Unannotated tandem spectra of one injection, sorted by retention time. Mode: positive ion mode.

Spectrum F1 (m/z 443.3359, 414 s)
443.3352: 100.0
299.9361: 10.1
179.1130: 10.0
381.2058: 9.5
441.3374: 8.5
109.0993: 8.3
407.3695: 8.3
263.0762: 7.9
354.3369: 7.9
191.1508: 7.6
275.1977: 7.6
423.3320: 7.5
113.0579: 7.1
175.1102: 7.1
205.1175: 6.9
269.1915: 6.9
321.2482: 6.9
363.1778: 6.8

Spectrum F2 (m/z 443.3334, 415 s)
443.3363: 100.0
124.0862: 6.1
316.2119: 6.0
427.3616: 5.9
255.2285: 5.8
309.2687: 5.8
213.1668: 5.6
413.0747: 5.5
177.1628: 5.4
243.2073: 5.4
141.1276: 5.3
343.2142: 5.3
113.0599: 5.2
143.0756: 5.1
275.2339: 4.9
208.1407: 4.8
228.1333: 4.8
231.1760: 4.8

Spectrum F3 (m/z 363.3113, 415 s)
363.3075: 100.0
133.0838: 66.0
99.1199: 56.2
89.0601: 49.0
296.1949: 44.4
250.0222: 41.8
361.7281: 37.9
107.0685: 32.7
219.1113: 32.7
251.1299: 32.7
169.0189: 32.0
233.1084: 32.0
195.1206: 31.4
225.7375: 30.7
257.2518: 29.4
277.0938: 28.8
327.2943: 28.1
196.1272: 27.4

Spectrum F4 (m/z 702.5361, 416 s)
702.5363: 100.0
133.0884: 28.5
134.0903: 23.7
183.2131: 17.7
147.1177: 16.8
113.1370: 15.2
184.0823: 15.2
322.2431: 15.2
177.1285: 14.9
136.8762: 14.7
315.2760: 14.3
685.5102: 14.3
89.0570: 13.8
161.1171: 13.6
178.1194: 13.6
247.1294: 13.3
503.3494: 13.3
239.1108: 13.1

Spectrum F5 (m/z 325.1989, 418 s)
325.2010: 100.0
93.0921: 23.1
75.9940: 14.6
307.2516: 14.6
219.1291: 13.2
323.2717: 13.2
167.1787: 13.0
221.1525: 12.8
267.2782: 12.8
292.6783: 12.8
98.9847: 11.2
207.2098: 11.0
319.8922: 10.3
210.9986: 9.8
141.0900: 9.4
179.1822: 9.4
223.1318: 9.4
267.1938: 9.1

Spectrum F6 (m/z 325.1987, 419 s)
325.2007: 100.0
179.0864: 51.1
172.1450: 48.2
311.1632: 48.2
135.1166: 46.0
111.1153: 42.3
269.1469: 39.4
269.1828: 39.4
141.1254: 38.7
286.3160: 35.0
99.0797: 34.3
262.1484: 34.3
309.2305: 34.3
163.9633: 33.6
137.0647: 19.7
281.2592: 16.1

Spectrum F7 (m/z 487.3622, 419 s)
487.3615: 100.0
469.2654: 11.9
314.2885: 10.3
299.2342: 10.2
485.4088: 8.6
95.0840: 8.5
158.9569: 8.5
471.1060: 8.5
248.1743: 8.1
105.0683: 8.0
82.9447: 7.5
391.3445: 7.5
485.3389: 7.5
167.0836: 7.4
343.2144: 7.4
183.0992: 7.3
217.0916: 7.3
249.1555: 7.1

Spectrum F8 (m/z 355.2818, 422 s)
355.2848: 100.0
160.0441: 24.1
315.8200: 23.8
336.6794: 22.1
271.9231: 21.7
195.0765: 20.3
194.9016: 19.7
173.0827: 17.9
259.9965: 17.6
261.0490: 16.9
349.8981: 16.9
222.0671: 16.6
240.1881: 16.6
338.3433: 15.2
331.2953: 14.1
332.3126: 12.4
292.2603: 11.7
314.2745: 11.4

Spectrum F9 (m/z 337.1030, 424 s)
241.0732: 100.0
151.1452: 80.3
275.2705: 75.6
258.8886: 67.5
222.0760: 66.3
301.8849: 64.0
335.1747: 58.2
321.2378: 52.3
319.2243: 50.0
280.9028: 46.5
90.9355: 45.4
183.1370: 45.4
297.2946: 45.4
335.2474: 39.6
325.1762: 23.3
304.8521: 22.1
265.2574: 17.4

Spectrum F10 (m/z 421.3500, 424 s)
239.1499: 100.0
387.3086: 71.7
421.3557: 57.2
127.1499: 55.9
203.0502: 51.0
249.0584: 46.2
415.2762: 43.5
195.1182: 42.7
355.2846: 42.7
386.2725: 42.7
141.1609: 39.3
177.1074: 38.6
231.1703: 38.6
90.9753: 35.9
89.0609: 35.2
221.1408: 35.2
182.0893: 34.5
190.9476: 34.5

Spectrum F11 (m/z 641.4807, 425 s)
459.2860: 100.0
177.1167: 94.0
133.0862: 85.4
460.2700: 55.0
99.0461: 53.0
290.1265: 49.0
171.1060: 48.3
638.4359: 47.7
203.0785: 47.0
87.0462: 45.0
442.3016: 45.0
475.2360: 43.7
203.1777: 42.4
611.8702: 42.4
639.8612: 41.7
278.1873: 41.1
149.0968: 40.4
271.1696: 40.4

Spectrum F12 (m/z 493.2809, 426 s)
413.3256: 100.0
414.3250: 30.1
493.2794: 13.8
295.2346: 11.2
177.1179: 10.9
209.1574: 10.5
125.1003: 10.2
415.3300: 10.2
491.3705: 9.6
458.3824: 8.5
107.0953: 8.4
455.0686: 8.4
490.3178: 8.1
401.1185: 7.8
439.6797: 7.8
91.0757: 7.6
487.2939: 7.6
182.0704: 7.4

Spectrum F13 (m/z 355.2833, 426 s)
355.2833: 100.0
340.3525: 48.0
336.2125: 25.5
271.2022: 23.2
115.0856: 21.9
148.1225: 21.2
131.0871: 20.9
310.3417: 20.6
91.0511: 20.3
296.3389: 19.6
349.3072: 19.3
340.3918: 18.6
353.3535: 18.3
109.0981: 16.7
331.3023: 16.7
323.2896: 16.3
338.2313: 16.3
222.2210: 15.7

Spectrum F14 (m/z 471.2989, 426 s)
391.3459: 100.0
392.3513: 41.9
432.3821: 33.5
177.1126: 28.0
246.8826: 28.0
117.1011: 25.4
275.2374: 25.4
393.3430: 25.0
331.1938: 24.2
89.0533: 23.7
263.2923: 22.9
469.3817: 22.9
126.0650: 22.0
161.1323: 22.0
395.3227: 22.0
430.3631: 22.0
437.1448: 22.0
195.1403: 21.6

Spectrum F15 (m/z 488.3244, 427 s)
391.3446: 100.0
176.0005: 56.7
373.3290: 49.0
380.1935: 46.8
203.0274: 44.7
203.1067: 42.6
299.1998: 41.2
161.0919: 40.4
89.0580: 39.7
151.0156: 39.7
151.0914: 38.3
486.4017: 38.3
105.8482: 37.6
107.0768: 37.6
235.1771: 37.6
297.1882: 37.6
471.2916: 37.6
471.3261: 37.6

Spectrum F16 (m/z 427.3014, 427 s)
427.3037: 100.0
192.1857: 20.5
213.0422: 19.9
171.1371: 17.6
425.2959: 17.6
273.2588: 17.3
411.3636: 17.3
114.0896: 17.0
413.2777: 16.5
367.2061: 16.2
107.0706: 15.6
255.2136: 15.3
280.1235: 15.3
368.2035: 15.1
159.1148: 14.8
349.3255: 14.5
268.1759: 13.9
226.9878: 13.4

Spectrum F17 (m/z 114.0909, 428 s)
114.0924: 100.0
92.0421: 24.1

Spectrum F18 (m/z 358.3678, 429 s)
340.3593: 100.0
358.3702: 89.3
322.3557: 36.2
341.3644: 25.8
356.2931: 25.8
342.3495: 24.0
234.1447: 22.6
312.0686: 22.6
341.2469: 21.5
310.3439: 18.6
355.2844: 18.6
221.0350: 17.9
317.9644: 17.6
241.1811: 15.8
248.0867: 15.8
301.1010: 15.8
244.8409: 15.1
245.0751: 14.7

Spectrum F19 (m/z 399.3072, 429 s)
399.3071: 100.0
331.1794: 12.1
381.3010: 10.7
129.0963: 10.5
165.1670: 9.8
190.9558: 9.8
257.0685: 9.3
176.1483: 9.2
127.0781: 9.0
261.1870: 9.0
346.0228: 8.9
350.1769: 8.4
397.1964: 8.4
385.3156: 8.2
281.2193: 8.1
243.0215: 7.5
380.2517: 7.3
136.9292: 7.2

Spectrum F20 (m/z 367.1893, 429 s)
367.1910: 100.0
142.9375: 46.4
365.2836: 30.6
146.1067: 27.0
251.0198: 27.0
365.1316: 25.4
365.1582: 24.6
220.9988: 23.8
172.1190: 23.4
301.1286: 23.0
275.2011: 22.2
351.2975: 21.8
271.1204: 19.8
170.9967: 19.0
324.3413: 19.0
259.1732: 17.7
338.2130: 17.7
333.1140: 14.5

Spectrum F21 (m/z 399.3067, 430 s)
399.3102: 100.0
311.3005: 19.6
362.1973: 10.2
107.0690: 9.5
391.7379: 9.1
381.3068: 8.9
99.0797: 8.5
133.0862: 8.4
227.0567: 7.7
341.7061: 7.7
286.2252: 7.2
183.0911: 6.9
267.2001: 6.9
397.4203: 6.6
311.1667: 6.2
125.0937: 6.1
207.8943: 6.1
392.6946: 6.1

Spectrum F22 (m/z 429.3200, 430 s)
429.3176: 100.0
129.0546: 62.9
111.0419: 54.1
217.1502: 53.2
121.1104: 51.6
427.2930: 50.0
121.0600: 48.4
301.1941: 48.4
355.2169: 45.2
115.9616: 44.4
392.3480: 44.4
225.1645: 43.6
80.9525: 42.7
99.0816: 42.7
315.2407: 42.7
109.0649: 40.3
247.2452: 40.3
153.1632: 39.5

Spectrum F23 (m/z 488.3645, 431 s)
488.3631: 100.0
129.1595: 27.7
171.1059: 22.5
203.1435: 22.1
115.0813: 21.8
265.1957: 21.8
281.1525: 21.4
246.1210: 19.0
344.2353: 19.0
486.3333: 19.0
241.1841: 18.7
392.2456: 18.7
120.0908: 18.0
139.1462: 17.7
411.3556: 17.7
441.9544: 17.7
410.2234: 17.0
177.1100: 16.6

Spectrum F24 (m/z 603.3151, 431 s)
603.3113: 100.0
523.3550: 10.3
249.1146: 10.2
551.8152: 9.0
476.3369: 8.6
283.2664: 8.3
105.0683: 8.2
185.1237: 8.2
109.1002: 8.0
443.3512: 8.0
587.5056: 8.0
229.1343: 7.8
309.1290: 7.7
509.2805: 7.4
252.2274: 7.2
239.2429: 7.1
309.2729: 7.1
395.3264: 7.0

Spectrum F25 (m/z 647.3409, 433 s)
647.3391: 100.0
527.3899: 10.3
645.4016: 9.1
528.3870: 6.9
567.4615: 5.5
140.0670: 4.9
263.2505: 4.7
282.2103: 4.7
205.1147: 4.6
309.2810: 4.4
257.1403: 4.3
457.3403: 4.3
113.0558: 4.2
137.1415: 4.2
588.4170: 4.1
387.2341: 4.0
179.9655: 3.9
253.1092: 3.8

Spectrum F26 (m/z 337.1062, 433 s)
337.1027: 100.0
143.9974: 30.6
258.8501: 27.4
187.1102: 25.8
147.1008: 24.6
191.1069: 23.4
285.1601: 22.2
264.1964: 19.8
291.1900: 19.8
265.2443: 17.1
297.2705: 15.1
133.0862: 14.7
318.1133: 14.3
292.1005: 12.3
274.7528: 11.5
333.1177: 11.1
306.1584: 7.9
257.1896: 5.2

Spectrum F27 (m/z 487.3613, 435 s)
487.3597: 100.0
469.3300: 6.4
260.1506: 5.4
99.0798: 5.3
181.1089: 5.2
451.3069: 5.2
438.3016: 5.0
485.0985: 5.0
237.1846: 4.9
363.2011: 4.8
467.3645: 4.8
229.9207: 4.7
256.1803: 4.7
282.1605: 4.5
297.2948: 4.5
327.1151: 4.4
261.1648: 4.3
435.8122: 4.2

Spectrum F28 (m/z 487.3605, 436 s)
487.3618: 100.0
245.1295: 5.0
259.1641: 5.0
469.3417: 4.9
141.1327: 4.5
438.2793: 4.3
133.0878: 4.2
297.0551: 4.2
260.1573: 4.0
428.3126: 4.0
245.1650: 3.6
194.1145: 3.6
436.3355: 3.6
467.3503: 3.6
203.1167: 3.5
112.0752: 3.4
340.8326: 3.4
485.3593: 3.4

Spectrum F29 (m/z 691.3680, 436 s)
691.3685: 100.0
571.4125: 42.7
309.2788: 33.9
612.5104: 29.2
217.1165: 26.6
121.0843: 26.3
235.2019: 26.3
193.0966: 24.1
293.3560: 22.6
621.1308: 22.6
225.1202: 20.8
573.3735: 20.8
295.2351: 20.4
522.2114: 20.4
137.0882: 20.1
221.1411: 20.1
687.4041: 20.1
168.0437: 19.7

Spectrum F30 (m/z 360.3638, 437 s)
360.3653: 100.0
268.3035: 31.7
269.2992: 29.3
118.9716: 23.1
358.3753: 20.3
91.0520: 20.0
317.1960: 20.0
323.2971: 19.3
272.2380: 16.9
339.6920: 16.9
138.9706: 15.2
222.2124: 13.8
289.1016: 13.1
357.9051: 12.8
340.3591: 12.4
357.2059: 11.4
319.1924: 10.0
163.0712: 9.3

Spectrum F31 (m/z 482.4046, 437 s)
299.0658: 100.0
109.1045: 93.6
225.0425: 88.7
283.1732: 87.9
371.1050: 79.8
358.0706: 70.9
133.0854: 67.7
465.3783: 64.5
482.4072: 58.9
223.0645: 56.4
89.0609: 55.7
275.2377: 55.7
175.1473: 54.8
305.2272: 54.8
315.2799: 53.2
469.1927: 52.4
177.1102: 51.6
352.2113: 50.8

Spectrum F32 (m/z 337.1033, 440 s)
337.1042: 100.0
335.1780: 33.3
209.1545: 30.8
114.0896: 29.5
317.2097: 25.0
291.1837: 23.7
204.8699: 23.1
141.1277: 21.8
291.2074: 12.8
291.2583: 9.6
173.0172: 3.8

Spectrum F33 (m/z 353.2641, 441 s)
353.2657: 100.0
117.0732: 29.2
349.3292: 29.2
165.1772: 25.1
127.1005: 24.7
97.0970: 22.7
338.3556: 22.7
77.0042: 20.2
109.1023: 20.2
136.1307: 19.8
184.1093: 19.8
147.0815: 17.8
82.9411: 17.4
125.0915: 17.0
325.2477: 16.6
211.1459: 16.2
249.1869: 15.8
297.3321: 15.8

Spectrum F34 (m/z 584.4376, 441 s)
161.1323: 100.0
151.1109: 66.9
582.3901: 60.6
584.4445: 59.0
218.1062: 52.7
265.2507: 49.6
581.4137: 48.8
123.0785: 47.2
499.2190: 47.2
560.2249: 46.5
501.4022: 45.7
134.0903: 44.9
383.7524: 43.3
215.1102: 42.5
317.6773: 41.7
400.2232: 41.7
512.2640: 41.7
97.0657: 40.9

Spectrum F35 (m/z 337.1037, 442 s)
337.1053: 100.0
303.1881: 80.8
277.7662: 76.9
310.0981: 69.2
321.3266: 64.1
295.2585: 61.5
179.0944: 56.4
179.1822: 52.6
335.2581: 50.0
319.2915: 48.7
309.2724: 38.5
237.1322: 35.9
136.0750: 17.9
181.1809: 14.1
210.1591: 7.7

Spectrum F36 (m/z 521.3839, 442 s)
521.3814: 100.0
500.4456: 72.5
457.7739: 54.3
235.0612: 52.0
519.3522: 48.0
359.2486: 47.2
253.1440: 45.7
287.1845: 44.9
95.0472: 42.5
347.1701: 42.5
152.1121: 41.7
515.3417: 41.7
195.1236: 40.9
233.1025: 40.9
510.2952: 40.9
519.3600: 40.9
285.0023: 40.2
133.0977: 39.4

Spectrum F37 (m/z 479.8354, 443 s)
471.3249: 100.0
133.0873: 72.9
469.8297: 69.1
326.3960: 68.2
325.7677: 67.3
373.7247: 66.3
111.1195: 63.5
87.0424: 60.8
225.1705: 60.8
240.1818: 60.8
362.2238: 58.9
461.7979: 58.9
177.1195: 57.9
477.3618: 57.9
125.1381: 57.0
412.2390: 57.0
445.3670: 57.0
469.3550: 57.0

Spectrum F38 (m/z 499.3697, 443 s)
247.0701: 100.0
405.3619: 96.1
329.2450: 89.6
146.1043: 83.1
87.0443: 80.5
221.1407: 80.5
240.2434: 79.2
496.3578: 77.9
499.3699: 77.9
89.0627: 76.6
135.0820: 76.6
157.1275: 76.6
177.1047: 76.6
355.2975: 76.6
308.2419: 75.3
357.2618: 75.3
289.2534: 72.7
493.8368: 72.7

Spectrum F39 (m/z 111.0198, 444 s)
87.0017: 100.0
88.0208: 97.0
97.0109: 68.2

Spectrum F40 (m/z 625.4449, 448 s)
625.4360: 100.0
623.4324: 76.9
439.3124: 73.1
133.0864: 65.4
419.3278: 48.9
437.4441: 47.8
95.0879: 41.7
277.2495: 41.2
438.3403: 41.2
309.2813: 40.1
135.0496: 39.6
304.9803: 37.9
457.7399: 36.8
307.1853: 36.3
159.0772: 35.7
587.4179: 35.7
447.3015: 35.2
223.1347: 34.6

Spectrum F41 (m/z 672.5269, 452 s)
672.5329: 100.0
98.1065: 29.8
241.2459: 29.4
449.3489: 28.0
121.0972: 27.6
361.2030: 27.6
141.1018: 26.5
95.0472: 26.2
133.0874: 26.2
89.0570: 23.3
363.2272: 23.3
291.1974: 22.9
577.4114: 22.9
122.0815: 22.5
255.2072: 22.5
509.4692: 22.5
121.0622: 21.8
213.0509: 21.8

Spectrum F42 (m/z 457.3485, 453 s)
457.3486: 100.0
415.2313: 14.7
109.1064: 14.1
129.0534: 13.5
293.2874: 13.5
159.1474: 13.1
455.2806: 13.1
125.0937: 12.9
455.3830: 12.9
439.3922: 12.7
429.3739: 12.5
123.1182: 12.0
171.1007: 11.8
135.9637: 11.4
97.1049: 11.0
149.1331: 10.8
277.2496: 10.8
299.3168: 10.8

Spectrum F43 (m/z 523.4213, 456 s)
89.0620: 100.0
521.3654: 70.6
265.1602: 47.2
283.2737: 47.2
177.1155: 40.5
285.2777: 39.9
83.0480: 38.6
372.2430: 38.6
175.0735: 37.4
353.2678: 35.6
467.3512: 35.6
319.2668: 34.4
125.0960: 33.7
343.2993: 33.1
521.1891: 33.1
281.2061: 32.5
90.0636: 31.9
183.0805: 31.9

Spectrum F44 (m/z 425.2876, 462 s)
425.2868: 100.0
423.3252: 11.2
383.3011: 8.6
235.1254: 8.5
408.2251: 8.5
123.0455: 8.4
376.7711: 8.0
89.0622: 7.8
293.2093: 7.8
369.3071: 7.4
169.1251: 7.0
406.3675: 7.0
158.9896: 6.8
421.9507: 6.7
239.2371: 6.5
174.9815: 6.4
299.2723: 6.3
120.9705: 6.1

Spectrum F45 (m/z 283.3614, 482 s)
177.2262: 100.0
185.2224: 79.3
143.1631: 60.4
163.2066: 60.4
153.1849: 54.3
134.1411: 52.6
199.2452: 50.9
126.1442: 47.4
227.2729: 46.6
115.1146: 43.1
214.2579: 43.1
121.1389: 42.2
195.2421: 41.4
151.1973: 40.5
101.1332: 39.6
224.2853: 38.8
137.1829: 37.1
228.9726: 36.2

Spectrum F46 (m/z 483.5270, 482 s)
481.5166: 100.0
89.0915: 95.7
133.1328: 67.0
483.5340: 59.7
199.1940: 54.7
124.1219: 51.8
362.3471: 36.6
125.1381: 28.3
265.2549: 24.0
289.3369: 23.3
322.3614: 19.0
175.1496: 18.3
447.5389: 17.7
117.1298: 17.4
243.2340: 17.2
188.1702: 16.7
164.1570: 16.5
309.3069: 16.5

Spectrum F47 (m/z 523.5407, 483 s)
523.5400: 100.0
521.5286: 18.8
209.1486: 12.4
211.1629: 5.5
228.2091: 5.0
335.3657: 4.4
267.2154: 4.2
283.2705: 4.2
344.3835: 4.0
189.1739: 3.6
313.3786: 3.5
279.3321: 3.4
141.1221: 3.3
181.1845: 3.2
187.2128: 3.2
210.1580: 3.2
337.3100: 3.2
95.1207: 3.2

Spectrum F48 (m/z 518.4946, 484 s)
483.4500: 100.0
313.3278: 88.3
227.1670: 75.2
245.1830: 69.5
481.4408: 36.5
484.4524: 25.7
189.1467: 22.6
314.3259: 19.6
125.1164: 17.6
171.1313: 14.9
243.1666: 14.9
246.1851: 13.8
123.1019: 13.7
482.4421: 10.1
239.2794: 9.9
485.4581: 9.7
115.1181: 9.5
172.1395: 9.1

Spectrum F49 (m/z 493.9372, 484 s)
114.1092: 100.0
485.4193: 85.1
461.3646: 73.8
133.1136: 67.3
161.1625: 67.3
485.9319: 63.6
221.1743: 62.6
481.3426: 61.7
406.1845: 59.8
113.0752: 58.9
183.1737: 56.1
249.3113: 54.2
95.0984: 53.3
165.1877: 53.3
220.1893: 52.3
373.2702: 51.4
404.3074: 50.5
386.3621: 49.5

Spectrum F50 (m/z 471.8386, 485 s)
217.1440: 100.0
455.3758: 85.0
313.2738: 73.4
245.2360: 32.3
314.2932: 32.3
107.0891: 31.9
89.0608: 31.0
311.2998: 31.0
97.0990: 30.5
456.3831: 30.5
331.2805: 30.1
143.1089: 29.2
375.1902: 28.8
258.1436: 27.4
126.1029: 27.0
437.7725: 26.5
133.1068: 25.7
281.2925: 25.7

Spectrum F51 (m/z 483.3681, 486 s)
483.3722: 100.0
171.1019: 37.2
125.0968: 24.2
189.1085: 22.8
449.8078: 18.5
465.4049: 18.2
207.0990: 17.8
114.1405: 17.5
189.0894: 15.9
481.2824: 15.6
315.2263: 15.2
97.1029: 14.7
203.1235: 14.7
481.3662: 14.2
99.0459: 14.0
435.3506: 13.7
438.2215: 13.3
227.1284: 13.0

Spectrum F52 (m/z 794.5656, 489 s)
794.5649: 100.0
449.3249: 29.5
123.1226: 27.3
790.6098: 25.5
115.0429: 24.0
792.5347: 23.6
438.2468: 22.9
324.1837: 22.5
300.1358: 21.8
233.0812: 21.4
791.5242: 21.4
203.1775: 21.0
619.2927: 21.0
680.5476: 21.0
351.2201: 20.7
469.8080: 19.2
751.5528: 19.2
251.1205: 18.8

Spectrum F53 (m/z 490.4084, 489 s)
455.3767: 100.0
488.3520: 54.3
109.0690: 49.0
318.7908: 49.0
125.1003: 45.7
257.2501: 45.0
343.8038: 41.7
393.2975: 41.7
487.3394: 41.7
487.8161: 41.1
217.1384: 39.7
381.7960: 39.1
117.0710: 37.7
141.1678: 37.7
313.2751: 35.1
139.1087: 33.1
415.8026: 33.1
456.3820: 33.1

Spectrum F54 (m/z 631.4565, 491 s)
97.0970: 100.0
427.3478: 89.9
141.0686: 87.2
567.4091: 87.2
135.1243: 78.0
443.3510: 67.9
628.4858: 67.9
629.4803: 66.1
229.1945: 65.1
615.4351: 65.1
391.3012: 64.2
176.1561: 63.3
317.1353: 63.3
211.1487: 62.4
614.4453: 62.4
197.1347: 60.5
109.1002: 59.6
254.2046: 59.6

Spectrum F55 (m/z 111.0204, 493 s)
108.5164: 100.0
109.5173: 48.3
100.0078: 30.2
99.5124: 27.4

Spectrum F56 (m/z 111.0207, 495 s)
98.0041: 100.0
109.0212: 87.1
88.0058: 84.7
101.0123: 80.0
78.9969: 75.3
100.0257: 71.8
111.0209: 69.4
106.0093: 56.5
102.0941: 20.0
91.0226: 12.9

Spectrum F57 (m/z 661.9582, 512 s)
661.9592: 100.0
166.0880: 98.5
314.3060: 58.6
477.3578: 58.6
447.3268: 57.2
245.1396: 56.4
357.2092: 56.4
659.4686: 54.9
659.9617: 54.9
240.2372: 51.1
325.2297: 51.1
371.2538: 51.1
655.4396: 51.1
621.4120: 50.4
285.8150: 48.9
653.9289: 48.9
107.0912: 48.1
273.6993: 48.1

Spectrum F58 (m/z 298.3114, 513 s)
298.3077: 100.0
184.8896: 10.8
109.1022: 7.2
203.1746: 6.3
252.8814: 5.4
256.2498: 4.7
254.1126: 4.0

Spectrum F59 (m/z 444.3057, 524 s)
444.3048: 100.0
144.0760: 43.3
254.1443: 28.5
307.1712: 21.7
166.0868: 21.0
233.1813: 21.0
141.0922: 20.3
377.9832: 19.9
97.0931: 19.2
107.0850: 18.9
401.3394: 18.6
210.1129: 18.2
301.9120: 17.9
399.3763: 17.9
309.1255: 17.5
199.1456: 17.2
111.0796: 16.8
151.0913: 16.5

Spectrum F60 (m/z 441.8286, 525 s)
439.3311: 100.0
187.1291: 65.6
332.0697: 60.3
433.3870: 55.0
276.2837: 53.4
439.3752: 50.4
102.0580: 45.8
307.1728: 45.8
89.0664: 45.0
137.1787: 43.5
167.1066: 41.2
401.3416: 41.2
231.2153: 39.7
235.1769: 38.9
430.8414: 38.9
254.1443: 38.2
416.4026: 38.2
341.8602: 36.6

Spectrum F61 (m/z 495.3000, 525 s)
495.2998: 100.0
179.1795: 15.4
493.3287: 15.4
249.1366: 14.9
172.9727: 14.7
125.0603: 12.9
135.0981: 12.9
270.3156: 12.7
478.3695: 12.7
331.8741: 12.2
250.0631: 11.9
457.3782: 11.6
454.4917: 10.9
233.9743: 10.6
178.1140: 10.4
249.0393: 10.4
371.2920: 10.4
476.3759: 10.4

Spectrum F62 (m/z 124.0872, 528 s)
124.0868: 100.0
124.0376: 10.2
123.0917: 9.1
123.9624: 7.0

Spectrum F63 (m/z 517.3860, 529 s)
517.3848: 100.0
515.3912: 63.7
163.0686: 47.4
117.0732: 46.7
173.0226: 46.7
199.1374: 45.2
371.2771: 45.2
181.9605: 42.2
121.0689: 41.5
159.1199: 40.7
403.0042: 40.7
269.1667: 40.0
453.3614: 40.0
472.7517: 39.3
310.9986: 38.5
245.1429: 37.8
515.3558: 37.8
190.8982: 37.0

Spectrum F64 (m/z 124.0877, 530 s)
124.0886: 100.0
96.0537: 13.6
105.9545: 13.6
95.0471: 13.3
108.0540: 12.3
80.0660: 3.8

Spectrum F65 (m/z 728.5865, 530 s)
728.5760: 100.0
726.5090: 97.4
401.2369: 61.9
431.2830: 60.0
127.1475: 50.3
337.1111: 47.8
253.1407: 43.9
688.2339: 43.2
209.1285: 42.6
208.0805: 41.9
267.0505: 41.3
406.2948: 41.3
666.5453: 41.3
167.1092: 40.6
325.7891: 39.4
389.2706: 38.7
402.2363: 38.7
99.0796: 38.1

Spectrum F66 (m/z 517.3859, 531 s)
517.3873: 100.0
261.1446: 39.9
111.0793: 18.8
515.3692: 18.5
447.7704: 18.2
217.1445: 17.4
480.3375: 16.5
262.1503: 16.0
408.7675: 15.7
418.1168: 15.7
144.0977: 14.8
355.3184: 14.8
97.0991: 14.2
179.1105: 14.2
137.0997: 13.4
149.0968: 13.4
394.2249: 13.4
487.2680: 13.4

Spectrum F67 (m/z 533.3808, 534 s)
533.3823: 100.0
227.2069: 7.5
195.1461: 7.2
497.4224: 6.8
223.1291: 6.7
279.1532: 6.3
425.3471: 6.3
377.7598: 6.1
136.1192: 6.0
168.0359: 6.0
279.1931: 6.0
158.9708: 5.8
269.1930: 5.8
463.2564: 5.8
494.0584: 5.8
183.2124: 5.7
337.1760: 5.4
487.2771: 5.3

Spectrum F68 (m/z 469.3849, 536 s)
469.3866: 100.0
270.2425: 22.2
288.2599: 4.6
449.4284: 4.2
190.9034: 3.9
451.3411: 3.6
227.2003: 3.5
284.8174: 3.4
251.0636: 3.3
451.3691: 3.1
463.3237: 3.1
254.2456: 3.0
287.1741: 2.9
293.2496: 2.8
387.1358: 2.8
438.3713: 2.8
298.8557: 2.6
422.7383: 2.6

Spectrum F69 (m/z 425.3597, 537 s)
425.3591: 100.0
172.1631: 6.3
184.8876: 6.2
365.2945: 5.7
91.0529: 5.5
391.1278: 5.5
217.1382: 5.3
317.3794: 5.2
363.7877: 5.2
200.2045: 5.1
375.1245: 5.0
385.3425: 4.9
289.2159: 4.8
192.0587: 4.4
206.2035: 4.4
90.9789: 4.3
113.9324: 4.3
387.3275: 4.0

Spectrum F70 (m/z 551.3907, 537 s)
551.3954: 100.0
534.4933: 28.6
99.0815: 22.8
277.2227: 22.8
176.0715: 19.3
549.3669: 18.8
538.0141: 18.2
239.1201: 18.0
327.2078: 17.5
296.2548: 16.7
510.3197: 16.4
227.0265: 16.1
468.2448: 16.1
523.9648: 16.1
279.1679: 15.6
499.3339: 15.6
87.0405: 15.1
162.1026: 14.8

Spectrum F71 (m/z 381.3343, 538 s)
381.3371: 100.0
218.0299: 38.0
111.0797: 35.7
367.0867: 33.9
346.7739: 33.3
98.9877: 32.7
196.1775: 32.7
379.2754: 32.2
239.1477: 29.2
226.9489: 28.7
379.2057: 28.7
290.0485: 28.1
160.9885: 27.5
323.1252: 26.3
213.0480: 25.7
170.0129: 25.1
305.8036: 25.1
148.1128: 24.0

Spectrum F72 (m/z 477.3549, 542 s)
477.3529: 100.0
191.0328: 31.9
475.3045: 31.9
455.2257: 27.5
475.3207: 25.6
405.2381: 25.1
172.0095: 24.6
195.1237: 22.2
249.2561: 22.2
262.9539: 22.2
110.1097: 21.7
133.0977: 21.3
475.3365: 20.3
285.0562: 19.8
333.1287: 19.8
443.3098: 19.8
225.1348: 17.9
455.8579: 17.9

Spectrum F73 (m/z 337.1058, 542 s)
337.1086: 100.0
125.9111: 33.7
198.0476: 32.1
218.0741: 31.6
139.1111: 30.0
254.8645: 23.7
296.8766: 23.7
267.2816: 22.1
218.8674: 16.3
299.1588: 13.7
251.9058: 8.9
276.2807: 3.2

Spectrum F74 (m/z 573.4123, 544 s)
573.4125: 100.0
317.1743: 78.1
318.1733: 17.8
397.3769: 16.4
227.1437: 16.1
235.0979: 16.0
188.1423: 15.5
80.9508: 15.3
315.2091: 15.3
319.1851: 14.7
153.0969: 14.5
166.0881: 13.9
74.9871: 13.3
159.1124: 13.3
183.1342: 13.3
172.8239: 12.9
489.0818: 12.7
194.0173: 12.5

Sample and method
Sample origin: Homo sapiens
MS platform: maXis
Extract: ethanol-water (1:1)
Method: C18 reverse phase, ESI positive, maXis
Material: skin swab
Clinical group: healthy
Data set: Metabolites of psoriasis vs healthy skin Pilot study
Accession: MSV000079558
